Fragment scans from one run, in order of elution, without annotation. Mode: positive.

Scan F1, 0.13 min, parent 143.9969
56.965 3
79.018 20
84.960 100
88.023 10
97.008 10
102.970 17
120.024 32
120.981 7
122.019 55

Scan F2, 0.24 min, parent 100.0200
56.965 5
58.998 59
59.999 4
77.009 33
82.014 100
83.015 5
84.081 4
95.019 6

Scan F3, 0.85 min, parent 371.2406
70.065 4
118.086 83
194.129 4
195.113 20
254.161 100
255.164 8
371.240 4

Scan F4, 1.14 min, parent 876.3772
200.000 17
266.047 16
287.055 28
314.067 100
332.077 28
346.093 13
408.109 16
440.136 19
458.146 14
602.225 13

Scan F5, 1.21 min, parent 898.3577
135.042 8
135.053 10
206.983 18
224.994 10
227.009 98
279.131 19
321.049 17
335.068 9
353.078 19
368.076 100

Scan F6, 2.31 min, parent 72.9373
53.039 4
55.018 6
55.055 100
55.935 4
56.050 3
56.058 7
57.058 28
72.937 37

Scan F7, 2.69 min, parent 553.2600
70.066 8
110.072 6
155.042 9
264.168 9
310.174 7
335.205 39
407.191 32
424.216 46
510.597 6
553.261 100

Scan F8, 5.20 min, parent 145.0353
62.930 4
81.014 5
84.960 4
88.076 5
97.008 6
104.009 3
118.065 9
121.966 20
122.019 100
145.035 6

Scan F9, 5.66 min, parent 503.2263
70.065 11
72.081 5
86.096 9
110.071 7
124.099 5
212.794 5
257.812 5
263.268 5
422.823 5
503.226 100

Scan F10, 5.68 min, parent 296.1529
84.960 5
204.934 10
232.928 40
237.116 7
250.939 26
255.127 68
273.137 100
274.140 9
291.148 31
296.151 12

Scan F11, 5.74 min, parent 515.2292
55.063 4
70.066 14
72.081 12
109.886 6
129.103 8
164.923 7
175.901 7
182.218 6
184.055 7
515.229 100

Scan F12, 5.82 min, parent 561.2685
70.065 26
86.097 6
147.139 5
431.406 6
561.268 100

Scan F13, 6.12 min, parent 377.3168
70.065 3
76.022 3
86.096 4
105.976 2
110.072 5
112.135 2
156.076 3
194.953 2
359.224 3
377.316 100

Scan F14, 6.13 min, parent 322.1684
72.081 9
107.049 4
263.132 16
280.187 23
281.111 5
281.142 100
282.099 5
282.145 4
299.153 38
304.158 4

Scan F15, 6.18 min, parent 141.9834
56.965 8
70.013 20
79.018 100
88.023 47
118.967 12

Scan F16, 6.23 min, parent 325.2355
67.054 6
70.065 6
81.070 11
93.070 6
95.086 8
107.085 7
121.102 7
135.117 10
228.135 6
325.234 100

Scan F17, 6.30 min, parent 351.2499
67.054 10
75.884 7
81.071 9
85.065 7
90.977 13
95.086 7
116.988 7
225.114 7
333.240 16
351.252 100

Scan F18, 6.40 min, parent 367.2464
247.122 3
275.199 18
283.160 4
284.163 19
301.169 3
302.173 25
303.173 10
320.182 6
335.272 3
367.246 100

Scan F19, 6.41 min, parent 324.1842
265.147 15
283.158 100
284.162 8
301.168 91
302.171 8
319.179 23
324.186 10

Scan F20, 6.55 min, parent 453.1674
55.043 2
81.070 3
94.910 2
208.951 2
222.088 2
311.257 11
312.262 4
333.175 3
453.167 100

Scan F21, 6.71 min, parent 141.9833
56.965 9
70.013 22
79.018 100
88.023 51
118.967 12

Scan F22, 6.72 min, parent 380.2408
281.119 4
299.131 6
339.214 84
340.218 9
380.240 100

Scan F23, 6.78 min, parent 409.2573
80.948 12
85.927 3
90.977 32
220.935 5
309.172 4
341.233 10
345.088 6
356.331 3
359.069 3
409.256 100

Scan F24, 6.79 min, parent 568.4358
80.948 8
90.977 7
183.959 6
184.073 6
359.068 14
448.729 7
471.156 12
568.438 100

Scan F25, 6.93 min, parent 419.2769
281.136 11
419.277 100

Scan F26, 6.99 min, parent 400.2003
131.001 5
239.131 7
257.142 88
275.153 100
276.156 7
280.158 6
293.163 6
313.168 28
331.179 10
359.174 41

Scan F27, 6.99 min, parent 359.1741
239.132 8
257.142 75
257.168 4
258.144 4
275.153 100
280.158 8
298.168 7
313.166 18
317.207 5
359.175 13

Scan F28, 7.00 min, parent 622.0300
125.992 20
204.975 9
245.937 15
269.938 16
287.948 21
290.927 14
329.958 9
331.953 15
393.969 14
622.029 100

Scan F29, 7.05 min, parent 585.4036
293.178 28
311.189 100
312.192 9
329.200 95
330.203 8
334.205 4
347.210 18
352.216 9
585.404 10

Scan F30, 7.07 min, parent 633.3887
239.131 7
257.142 79
258.145 6
275.153 100
276.156 6
313.168 29
331.179 25
359.174 73
360.181 6
377.186 8

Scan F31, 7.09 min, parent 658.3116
87.908 5
88.997 27
127.086 4
162.908 5
243.088 9
245.149 100
348.096 33
366.106 7
505.504 5
658.312 28

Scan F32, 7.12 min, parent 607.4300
265.112 7
283.122 9
311.190 14
313.175 12
317.178 28
329.201 9
335.189 100
336.192 11
353.200 31
376.217 7

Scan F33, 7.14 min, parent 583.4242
293.178 33
311.189 100
312.191 7
329.200 82
330.204 4
347.212 14
352.215 4
583.424 12

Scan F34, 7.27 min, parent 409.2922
187.025 3
189.006 5
229.073 12
285.099 4
312.124 3
327.146 6
345.157 38
346.160 3
368.174 6
409.293 100

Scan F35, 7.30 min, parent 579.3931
309.173 13
327.184 100
328.187 12
345.195 35
346.198 4
350.202 11
579.395 14

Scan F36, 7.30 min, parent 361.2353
65.088 5
89.104 6
220.089 7
232.072 7
319.193 12
337.205 14
343.224 100
344.228 13
361.235 32

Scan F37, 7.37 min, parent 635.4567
241.111 4
259.122 3
315.190 6
319.194 36
337.205 100
338.208 9
355.216 73
356.220 6
378.232 10

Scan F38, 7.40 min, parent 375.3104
72.937 4
285.887 4
293.177 4
311.190 4
329.215 5
331.136 4
333.152 17
334.173 14
335.166 100
353.178 19

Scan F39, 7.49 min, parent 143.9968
56.965 11
70.013 22
79.018 100
84.960 8
88.023 43
121.966 8

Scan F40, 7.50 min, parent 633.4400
335.189 100
336.194 14
337.205 9
353.200 51
354.203 5
376.217 9

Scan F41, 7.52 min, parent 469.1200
210.906 12
224.922 10
260.958 47
264.953 13
274.973 10
275.153 13
278.968 18
387.063 72
405.073 100
428.089 15

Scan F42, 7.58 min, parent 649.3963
185.010 6
189.006 8
199.026 7
243.089 7
335.189 15
351.160 14
352.165 19
353.162 100
353.201 10
354.165 11

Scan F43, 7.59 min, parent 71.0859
53.003 13
54.034 46
55.018 18
55.055 100
57.058 20
58.435 8
61.042 7
61.091 7

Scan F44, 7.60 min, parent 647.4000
213.886 4
335.189 63
341.206 3
350.164 11
351.161 100
352.165 10
353.200 45
376.218 5
392.190 4

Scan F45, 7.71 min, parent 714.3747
62.982 5
88.997 35
162.907 11
273.180 100
274.183 7
376.129 30
390.106 6
394.140 7
420.153 4
714.375 25

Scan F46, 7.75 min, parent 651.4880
321.210 34
333.210 56
339.221 100
340.224 10
351.221 54
352.223 7
357.231 73
369.232 10
374.236 7
380.247 11

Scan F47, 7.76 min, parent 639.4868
321.210 45
322.214 5
339.221 100
340.224 10
357.231 50
358.235 5
362.236 5
380.247 7
639.488 8

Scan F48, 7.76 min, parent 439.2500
170.995 26
174.990 40
189.006 95
201.042 53
203.021 27
275.078 50
285.099 100
339.183 36
355.178 41
373.188 29

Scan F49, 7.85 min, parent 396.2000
145.016 17
185.047 20
187.026 23
189.006 22
199.026 25
201.042 16
203.021 17
229.073 35
355.178 27
373.188 100

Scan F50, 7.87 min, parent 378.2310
80.948 8
337.205 26
343.222 5
355.216 100
356.219 10
373.227 28
378.231 12

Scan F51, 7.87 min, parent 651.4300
89.060 7
351.163 9
352.179 5
353.177 59
354.181 6
369.170 4
370.190 10
371.188 100
372.192 12
394.204 15

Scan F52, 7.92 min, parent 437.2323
170.995 24
174.990 23
189.006 91
201.042 90
215.057 23
275.079 41
285.099 47
355.178 50
373.188 100
396.205 22

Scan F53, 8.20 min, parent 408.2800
123.044 29
125.021 100
153.052 12
173.011 17
174.990 15
189.005 14
303.146 34
321.157 23
326.162 12
408.279 22

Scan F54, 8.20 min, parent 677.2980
181.026 8
409.175 89
410.177 8
471.131 10
621.236 10
677.298 100

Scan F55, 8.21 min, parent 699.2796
97.868 6
109.048 5
124.937 27
331.104 22
394.717 7
401.148 7
495.089 7
699.279 100

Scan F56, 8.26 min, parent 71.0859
53.003 13
54.034 44
54.917 7
55.018 19
55.055 100
57.058 14

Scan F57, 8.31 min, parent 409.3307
55.055 24
67.055 26
69.070 41
71.049 100
81.070 44
83.086 41
95.086 61
97.101 36
109.101 27
409.336 72

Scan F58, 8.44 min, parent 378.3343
174.990 24
185.011 22
189.006 64
203.021 21
225.042 30
239.058 19
335.151 16
337.167 100
338.170 16
378.335 38

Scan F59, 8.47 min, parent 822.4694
62.982 7
88.997 28
162.907 9
325.212 4
327.227 100
328.231 9
430.174 13
822.468 6

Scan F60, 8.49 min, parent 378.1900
170.995 19
174.990 30
185.011 27
189.006 70
199.026 16
203.021 24
225.042 14
229.037 15
335.151 30
337.167 100

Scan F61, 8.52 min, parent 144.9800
62.929 17
103.956 11
120.965 6
121.966 100
144.982 11

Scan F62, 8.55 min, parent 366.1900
131.000 17
170.995 23
174.990 43
185.011 49
189.006 100
199.026 29
203.021 55
217.036 16
323.152 23
325.167 43

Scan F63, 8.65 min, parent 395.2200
116.972 33
158.995 33
173.011 51
174.990 63
177.005 33
189.006 70
203.021 25
313.167 36
331.177 100
349.189 53

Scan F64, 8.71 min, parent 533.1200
116.985 15
158.995 27
173.011 39
174.990 36
177.006 21
181.052 14
189.006 53
331.176 24
349.189 20
469.079 100

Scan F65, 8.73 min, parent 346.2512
57.070 9
95.085 4
135.080 20
161.096 22
177.127 13
203.143 100
299.889 5
317.211 85
318.214 5
346.249 45

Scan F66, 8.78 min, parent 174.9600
92.904 18
116.972 10
133.930 39
134.071 4
151.941 100
158.071 3
169.951 16
174.957 12

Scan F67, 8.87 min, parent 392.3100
57.070 12
68.020 10
71.086 10
83.086 13
149.023 14
184.073 12
264.264 10
336.785 11
369.022 11
392.314 100

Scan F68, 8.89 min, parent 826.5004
62.982 6
88.997 39
162.907 10
329.242 100
330.247 10
432.191 23
433.194 3
446.171 7
450.202 6
826.501 10

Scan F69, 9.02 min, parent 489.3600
57.070 9
90.977 8
209.115 93
265.062 24
321.126 43
339.287 5
377.188 73
378.189 5
433.250 20
489.356 100

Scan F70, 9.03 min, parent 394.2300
131.000 20
170.994 21
174.990 49
185.011 64
189.005 100
199.026 42
203.021 73
217.037 19
351.183 37
353.199 58

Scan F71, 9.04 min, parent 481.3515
57.070 15
80.948 14
83.085 6
88.076 14
95.086 11
97.101 7
121.102 7
123.116 8
168.123 6
481.350 100

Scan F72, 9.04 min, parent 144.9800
62.929 17
103.956 11
121.966 100
144.982 12

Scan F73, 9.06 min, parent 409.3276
57.070 28
156.138 16
409.329 100

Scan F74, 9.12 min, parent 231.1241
148.087 44
149.071 12
149.082 23
172.087 9
173.082 10
189.114 55
190.059 20
190.097 25
190.110 8
231.120 100

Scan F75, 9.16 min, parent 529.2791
58.970 2
73.991 2
134.087 2
134.942 2
142.939 24
257.005 3
313.014 3
409.327 3
483.927 3
529.277 100

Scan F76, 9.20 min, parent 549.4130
57.070 3
89.060 4
95.085 5
135.158 3
229.180 4
321.240 7
549.414 100

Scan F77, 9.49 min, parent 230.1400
86.097 5
148.087 19
149.071 4
149.082 4
172.087 4
188.118 5
189.114 15
190.096 4
213.114 4
230.142 100

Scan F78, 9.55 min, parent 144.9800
62.929 16
103.956 12
121.966 100
144.982 12

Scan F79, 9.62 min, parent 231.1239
107.060 8
148.087 33
149.071 9
149.082 27
172.088 10
189.114 15
190.059 7
190.097 38
190.111 11
231.121 100

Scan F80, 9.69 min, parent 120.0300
79.021 100
93.070 51
96.045 73
103.054 77

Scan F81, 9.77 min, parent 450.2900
170.995 20
174.990 44
181.052 21
185.011 53
189.005 100
199.026 37
203.021 43
213.042 20
407.244 26
409.262 72

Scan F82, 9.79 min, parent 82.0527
54.034 86
56.050 9
67.029 67
82.053 100

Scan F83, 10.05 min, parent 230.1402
64.937 4
118.949 21
119.957 21
120.964 7
121.973 7
136.960 8
148.087 12
165.963 36
189.113 20
230.142 100

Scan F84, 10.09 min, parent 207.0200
115.964 100
116.972 4
133.975 31
156.991 11
165.113 5
165.991 8
184.002 12

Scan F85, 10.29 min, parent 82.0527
54.034 100
55.038 20
67.029 23
82.053 49

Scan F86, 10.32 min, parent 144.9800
62.929 17
103.956 12
120.965 5
121.966 100
144.982 12

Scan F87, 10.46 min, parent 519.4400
53.943 8
57.070 12
149.060 11
177.054 78
286.022 7
519.437 100

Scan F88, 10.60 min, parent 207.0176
115.964 100
116.973 5
133.975 32
156.991 10
165.114 6
165.991 7
184.002 11

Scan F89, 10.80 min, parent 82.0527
54.034 100
67.029 14
67.042 11
82.053 56

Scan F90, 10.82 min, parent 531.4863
73.029 6
90.977 11
92.067 5
158.964 6
162.052 5
531.486 100

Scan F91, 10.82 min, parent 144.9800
62.929 17
103.956 11
121.966 100
144.982 12

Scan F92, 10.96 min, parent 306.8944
83.086 12
90.977 100
167.994 15
170.030 34
264.149 6

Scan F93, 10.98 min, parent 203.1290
78.874 4
91.909 4
121.076 10
138.969 5
161.107 8
162.102 23
183.861 5
186.103 23
203.131 100

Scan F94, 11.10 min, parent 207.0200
115.964 100
116.972 5
133.975 33
156.991 10
165.114 4
165.991 7
184.002 12

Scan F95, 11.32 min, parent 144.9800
62.929 17
103.956 12
121.966 100
144.982 14

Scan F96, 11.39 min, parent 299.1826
73.918 3
126.006 3
162.997 12
253.177 6
299.183 100

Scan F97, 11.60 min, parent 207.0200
115.964 100
116.973 4
133.975 30
156.991 10
165.113 6
165.991 8
184.002 12

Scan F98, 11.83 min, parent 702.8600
90.977 46
158.964 53
226.951 100
362.926 14

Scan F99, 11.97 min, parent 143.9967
56.965 11
61.008 4
70.013 40
79.018 100
84.960 4
88.023 16
121.966 4

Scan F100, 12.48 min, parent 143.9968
79.018 14
84.960 100
88.023 7
97.008 12
102.013 4
102.970 18
120.024 45
120.981 6
121.966 4
122.019 51

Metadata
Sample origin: Escherichia coli
Instrument: Q Exactive
Preparation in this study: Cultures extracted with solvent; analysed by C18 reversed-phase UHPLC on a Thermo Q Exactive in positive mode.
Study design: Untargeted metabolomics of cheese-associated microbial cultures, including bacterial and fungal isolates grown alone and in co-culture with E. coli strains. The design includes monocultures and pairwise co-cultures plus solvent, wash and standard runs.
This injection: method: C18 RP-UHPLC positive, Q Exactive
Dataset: cheese cultures - Jan 2018
